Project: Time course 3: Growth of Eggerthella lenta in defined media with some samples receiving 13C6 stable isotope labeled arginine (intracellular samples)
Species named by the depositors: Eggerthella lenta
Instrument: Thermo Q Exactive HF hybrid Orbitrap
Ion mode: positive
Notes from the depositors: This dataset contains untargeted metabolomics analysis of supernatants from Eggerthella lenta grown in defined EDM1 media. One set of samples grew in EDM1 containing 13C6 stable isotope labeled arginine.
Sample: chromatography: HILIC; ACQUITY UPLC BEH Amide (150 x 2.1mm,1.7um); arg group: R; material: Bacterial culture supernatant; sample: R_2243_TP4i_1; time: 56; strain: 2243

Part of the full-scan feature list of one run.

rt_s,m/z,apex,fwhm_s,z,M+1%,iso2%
615,88.0758,2.3e5,10,-,-,-
615,151.0355,1.6e5,26,-,-,-
615,214.1156,1.6e5,13,-,-,-
615,110.0088,1.4e5,28,-,-,-
615,214.1437,2.5e5,5,-,-,-
615,198.1768,2.3e5,5,-,-,-
615,196.1804,1.6e5,5,-,-,-
615,142.9482,1.5e5,23,-,-,-
615,214.0602,1.3e5,21,-,-,-
617,84.9598,1.9e5,11,-,-,-
617,61.0399,1.7e5,9,-,-,-
617,214.1228,1.2e5,6,-,-,-
617,214.1334,8.8e4,12,-,-,-
617,214.0439,6.1e4,7,-,-,-
619,214.9721,1.8e5,7,-,-,-
619,90.0551,4.2e5,5,-,-,-
619,105.0448,2.4e5,24,-,-,-
619,214.0672,2.3e5,9,-,-,-
619,272.8628,4.5e4,24,-,-,-
620,95.0492,5.2e5,28,-,-,-
620,114.0915,4.2e5,164,-,-,-
620,60.0446,4.1e5,4,-,-,-
620,113.9638,1.9e5,24,-,-,-
620,84.0445,8.7e4,22,-,-,-
620,118.0688,4.6e4,16,-,-,-
621,196.1866,4.7e4,8,-,-,-
621,90.0551,4.9e5,4,-,-,-
621,136.0619,1.9e5,101,-,-,-
621,114.0663,1.5e5,47,-,-,-
621,100.0394,1.1e5,48,-,-,-
621,216.0809,1.0e5,8,-,-,-
621,196.1201,6.1e4,11,-,-,-
622,72.0809,7.3e5,14,-,-,-
622,120.1035,3.8e5,9,-,-,-
622,214.0337,3.5e5,5,-,-,-
622,214.1498,2.8e5,5,-,-,-
622,70.0653,2.4e5,17,-,-,-
622,197.1680,8.8e4,15,-,-,-
622,195.1231,5.7e4,6,-,-,-
622,562.8461,4.7e4,7,-,-,-
623,60.0446,4.6e5,7,-,-,-
623,84.9598,5.6e5,5,-,-,-
624,271.9172,5.1e4,4,-,-,-
624,213.8674,4.5e4,8,-,-,-
624,288.1965,4.1e4,27,-,-,-
625,158.0349,5.2e4,9,-,-,-
625,214.2112,4.8e4,20,-,-,-
625,61.0398,1.6e5,6,-,-,-
626,72.0809,7.2e5,4,-,-,-
626,90.0550,4.3e5,3,-,-,-
626,215.1050,1.1e5,8,-,-,-
626,196.1836,6.6e4,7,-,-,-
626,215.0347,4.7e4,21,-,-,-
627,214.1189,1.0e5,16,-,-,-
627,231.1303,6.5e4,9,-,-,-
628,214.9722,1.7e5,7,-,-,-
628,216.0761,6.7e4,10,-,-,-
629,158.0222,1.1e5,9,-,-,-
629,216.0734,6.3e4,14,-,-,-
629,275.9352,4.7e4,18,-,-,-
629,90.0551,4.8e5,6,-,-,-
629,120.1035,3.9e5,9,-,-,-
629,86.0601,2.1e5,13,-,-,-
629,214.1335,7.6e4,6,-,-,-
629,214.2030,6.1e4,5,-,-,-
629,200.0745,4.8e4,8,-,-,-
629,218.9843,4.7e4,7,-,-,-
630,196.1797,1.5e5,12,-,-,-
630,204.9186,5.7e4,32,-,-,-
631,214.9777,1.0e5,16,-,-,-
631,88.0758,2.1e5,16,-,-,-
631,195.1232,4.7e4,10,-,-,-
631,584.8596,4.6e4,27,-,-,-
632,86.0601,2.0e5,3,-,-,-
632,196.1561,8.4e4,14,-,-,-
633,214.1444,2.7e5,5,-,-,-
633,198.1770,2.5e5,11,-,-,-
633,606.8729,5.0e4,20,-,-,-
633,196.1805,1.8e5,7,-,-,-
633,177.9580,1.0e5,27,-,-,-
633,196.2206,6.5e4,22,-,-,-
633,494.8130,6.0e4,48,-,-,-
633,214.9169,4.4e4,14,-,-,-
634,214.1468,4.0e5,24,-,-,-
634,87.0918,2.9e5,6,-,-,-
634,143.9970,2.4e5,34,-,-,-
634,70.0653,2.2e5,4,-,-,-
634,158.0353,5.9e4,6,-,-,-
634,118.0690,4.7e4,5,-,-,-
634,129.9792,4.7e4,22,-,-,-
634,88.0758,2.0e5,5,-,-,-
636,61.0399,1.6e5,8,-,-,-
636,214.2045,6.3e4,9,-,-,-
636,90.0551,5.0e5,7,-,-,-
636,167.0129,4.5e5,36,1,9,-
636,87.0918,2.4e5,5,-,-,-
636,214.0604,1.4e5,25,-,-,-
636,214.1156,1.3e5,11,-,-,-
636,214.0500,8.1e4,17,-,-,-
636,214.1227,7.4e4,5,-,-,-
